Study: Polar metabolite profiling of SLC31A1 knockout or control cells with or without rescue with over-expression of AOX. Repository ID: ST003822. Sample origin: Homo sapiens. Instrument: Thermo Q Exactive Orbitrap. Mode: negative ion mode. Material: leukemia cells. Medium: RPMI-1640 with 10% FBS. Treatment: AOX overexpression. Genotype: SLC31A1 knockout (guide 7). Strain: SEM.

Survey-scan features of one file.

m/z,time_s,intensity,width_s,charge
93.035,447,1.5e5,34,-
151.996,447,1.3e5,15,-
197.979,447,1.0e5,8,-
203.056,447,9.9e4,7,-
200.986,447,7.0e4,12,-
183.000,449,3.3e5,40,-
229.036,449,2.9e5,23,-
325.998,449,2.1e5,18,-
304.049,449,1.5e5,24,-
153.991,449,1.3e5,12,-
251.998,449,9.4e4,15,-
170.010,449,9.3e4,8,-
364.053,450,1.7e5,20,-
91.022,450,3.0e5,43,-
575.108,450,1.8e5,19,-
127.999,450,1.7e5,46,-
270.946,450,1.3e5,10,-
197.977,450,1.2e5,18,-
460.092,450,9.9e4,12,-
468.101,450,9.7e4,21,-
273.977,450,9.2e4,5,-
202.044,450,7.4e4,6,-
403.062,452,3.1e5,18,1
331.049,452,2.0e5,42,-
95.980,452,1.9e5,39,-
262.057,452,1.6e5,21,-
160.025,452,1.3e5,31,-
118.015,452,1.3e5,24,-
272.944,452,1.3e5,11,-
505.065,452,1.1e5,15,1
168.013,452,1.0e5,6,-
176.020,452,9.5e4,14,-
185.987,452,9.1e4,20,-
404.044,452,9.0e4,21,-
169.008,452,8.9e4,11,-
523.075,452,8.9e4,24,-
433.064,452,8.4e4,8,-
293.069,452,7.5e4,12,-
419.065,453,1.2e5,21,-
71.014,453,3.4e5,8,-
366.997,453,1.9e5,30,-
571.077,453,1.7e5,11,1
381.032,453,1.1e5,39,-
319.079,453,8.9e4,14,-
387.058,453,7.7e4,37,-
226.018,453,7.2e4,24,-
433.081,455,1.2e6,15,-
106.996,455,3.8e5,58,-
382.064,455,3.4e5,23,-
332.071,455,1.1e5,21,-
437.074,455,1.1e5,21,-
389.054,455,7.0e4,18,-
432.084,456,3.4e5,15,-
405.086,456,9.4e4,17,-
96.977,456,1.3e5,30,-
114.020,456,9.4e4,15,-
361.058,457,1.3e5,17,-
131.018,458,5.2e5,16,-
165.020,458,3.4e5,45,-
110.025,458,2.5e5,52,-
381.079,458,2.1e5,17,-
219.176,458,1.7e5,42,-
234.062,458,1.7e5,17,-
96.009,458,1.4e5,51,-
132.019,458,1.1e5,23,-
164.057,458,9.5e4,12,-
190.045,458,9.5e4,9,-
123.902,458,8.0e4,8,-
419.085,459,2.7e5,28,-
495.080,459,1.8e5,15,-
351.075,459,1.2e5,15,-
303.975,459,9.5e4,6,-
80.965,459,9.9e5,42,-
229.987,459,4.9e5,4,-
272.089,459,3.6e5,20,1
113.024,459,3.3e5,15,-
189.052,459,3.1e5,36,-
76.970,459,2.9e5,40,-
192.040,459,1.7e5,27,-
301.057,459,1.6e5,17,-
402.992,459,1.1e5,12,-
388.089,459,1.0e5,16,-
246.062,459,1.0e5,5,-
273.977,459,9.6e4,5,-
465.070,459,9.1e4,16,-
379.069,459,8.6e4,18,-
207.030,459,8.6e4,6,-
381.049,461,1.0e6,12,1
259.985,461,8.9e5,5,-
138.986,461,8.8e5,9,-
362.055,461,6.0e5,12,-
362.042,461,5.7e5,14,-
191.056,461,5.0e5,13,-
276.041,461,4.9e5,15,-
363.075,461,4.9e5,9,1
477.070,461,4.6e5,13,1
71.014,461,4.0e5,6,-
378.050,461,3.6e5,14,1
153.067,461,3.4e5,13,-
86.025,461,3.1e5,36,-
263.041,461,3.0e5,33,-
223.046,461,2.9e5,24,-
218.031,461,2.6e5,42,-
353.009,461,2.6e5,12,-
275.013,461,2.5e5,6,-
434.084,461,2.4e5,13,-
88.988,461,2.4e5,60,-
255.063,461,2.3e5,11,-
380.066,461,2.3e5,11,-
173.046,461,2.1e5,11,-
395.065,461,2.0e5,13,1
283.068,461,2.0e5,19,-
375.057,461,1.8e5,25,-
278.041,461,1.7e5,18,-
362.079,461,1.6e5,8,-
445.100,461,1.5e5,24,-
145.051,461,1.3e5,60,-
458.041,461,1.3e5,5,-
258.023,461,1.2e5,10,-
156.001,461,1.2e5,27,-
110.991,461,1.2e5,23,-
181.062,461,1.1e5,9,-
245.078,461,1.1e5,5,-
408.060,461,1.0e5,5,-
328.051,461,1.0e5,7,-
351.979,461,9.9e4,6,-
397.009,461,9.3e4,12,-
283.046,461,7.9e4,8,-
135.986,461,7.8e4,8,-
230.987,461,7.7e4,11,-
309.083,461,7.5e4,12,-
171.067,461,7.5e4,11,-
295.886,461,7.4e4,12,-
287.053,462,4.3e5,9,1
376.051,462,3.4e5,20,-
295.068,462,2.4e5,23,-
98.025,462,2.4e5,67,-
121.041,462,1.7e5,43,-
333.084,462,1.3e5,34,-
390.077,462,1.3e5,24,-
152.036,462,9.3e4,9,-
315.035,462,9.1e4,36,-
489.089,462,8.2e4,7,-
253.094,462,7.6e4,6,-
327.048,464,7.4e5,14,-
391.089,464,6.5e5,26,1
249.062,464,5.2e5,31,1
373.079,464,3.3e5,27,-
111.020,464,2.2e5,21,-
204.052,464,2.0e5,12,-
377.054,464,1.6e5,15,-
130.051,464,1.5e5,36,-
372.079,464,1.5e5,19,-
351.039,464,1.2e5,11,-
193.024,464,9.0e4,12,-
232.046,464,7.7e4,12,-
349.015,465,2.7e5,12,1
389.074,465,6.6e5,27,-
229.987,465,5.3e5,3,-
122.991,465,3.4e5,33,-
133.014,465,3.3e5,39,-
350.976,465,3.2e5,3,-
353.037,465,2.0e5,18,-
160.992,465,1.9e5,21,-
84.009,465,1.3e5,21,-
352.057,465,1.1e5,12,-
558.999,465,1.1e5,9,-
345.028,465,1.0e5,18,-
421.080,465,9.4e4,13,-
311.008,465,8.8e4,4,-
447.077,465,8.7e4,16,-
333.028,465,8.5e4,10,-
455.086,465,8.0e4,7,-
329.052,465,7.7e4,3,-
363.057,465,7.7e4,9,-
226.018,465,7.1e4,7,-
366.074,467,6.2e5,9,-
425.095,467,2.2e5,22,-
321.083,467,1.4e5,15,-
349.059,467,1.2e5,24,-
125.007,467,9.4e4,7,-
247.995,467,7.5e4,10,-
395.045,467,7.5e4,6,-
71.014,468,6.2e5,7,-
267.072,468,1.9e5,10,-
266.999,468,1.7e5,12,-
365.073,468,1.6e5,16,-
109.041,468,1.1e5,7,-
411.070,468,7.2e4,12,-
291.053,470,9.1e5,10,-
446.991,470,6.6e5,8,1
353.054,470,4.2e5,12,-
167.021,470,3.5e5,9,-
220.984,470,2.7e5,3,-
365.084,470,2.1e5,6,-
212.057,470,1.9e5,10,-
247.063,470,1.8e5,10,-
441.089,470,1.7e5,18,1
365.014,470,1.7e5,10,-
153.031,470,1.6e5,27,-
